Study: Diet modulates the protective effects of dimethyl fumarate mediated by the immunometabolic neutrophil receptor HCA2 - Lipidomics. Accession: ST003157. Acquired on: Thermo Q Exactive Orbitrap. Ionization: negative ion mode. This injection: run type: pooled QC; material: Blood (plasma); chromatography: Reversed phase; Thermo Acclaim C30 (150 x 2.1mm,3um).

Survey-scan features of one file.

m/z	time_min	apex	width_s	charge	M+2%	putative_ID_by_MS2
634.617	17.38	6.2e5	9	1	11	C41H80NO3-
694.638	17.94	3.4e6	10	1	13	C43H84NO5-
648.632	17.94	2.0e6	10	1	11
684.609	17.94	1.2e6	10	1	33
711.628	17.94	1.1e6	10	1	12
794.626	18.37	4.5e5	9	1	18
656.887	20.19	7.9e5	95	1	-
588.899	20.24	1.1e6	111	-	-
724.875	20.24	6.2e5	128	1	5
602.914	20.29	4.7e5	105	1	5
520.911	20.33	9.8e5	112	1	-
792.863	20.51	4.5e5	128	1	-
361.163	20.74	6.6e5	22	1	3
792.861	20.93	3.9e5	14	1	-
588.898	21.37	9.2e5	11	1	4
520.910	21.37	8.0e5	11	1	3
656.886	21.37	5.5e5	11	1	-
588.899	21.70	9.2e5	14	1	4
520.911	21.70	7.1e5	16	1	3
656.887	21.70	6.7e5	11	1	5
724.874	21.70	5.6e5	11	1	4
792.862	21.70	4.0e5	11	1	6
996.823	36.71	6.5e5	10	1	-
806.876	36.71	5.8e5	10	1	-
1064.810	36.71	5.6e5	8	1	-
942.851	36.71	5.2e5	10	1	-
1010.839	36.71	4.3e5	8	1	-
1132.798	36.71	4.2e5	8	-	-
588.898	36.76	2.2e6	10	1	3
656.885	36.76	1.8e6	10	1	5
724.873	36.76	1.8e6	10	1	3
520.910	36.76	1.6e6	10	1	3
792.861	36.76	1.5e6	10	1	-
860.848	36.76	1.0e6	10	1	-
928.836	36.76	9.2e5	10	1	-
602.914	36.76	7.9e5	15	1	-
738.889	36.76	6.5e5	11	1	-
670.902	36.76	6.3e5	61	1	-
874.864	36.76	5.6e5	10	1	-
534.926	36.76	5.3e5	12	1	-
452.923	36.76	5.2e5	10	-	-
329.030	36.80	4.8e5	6	-	-	C16H9O8-
343.996	36.89	7.8e5	23	1	-
469.781	36.89	6.3e5	7	-	-
498.785	36.89	4.8e5	7	-	-
352.854	36.89	4.7e5	7	-	-
500.785	36.89	4.3e5	9	-	-
512.800	36.89	4.2e5	9	-	-
469.782	37.12	6.0e5	7	-	-
483.797	37.12	5.7e5	7	-	-
469.780	37.86	8.5e5	13	-	-
483.796	37.86	8.4e5	13	-	-
498.784	37.86	4.7e5	13	-	-
352.853	37.86	4.1e5	10	-	-
512.799	37.86	4.0e5	13	-	-
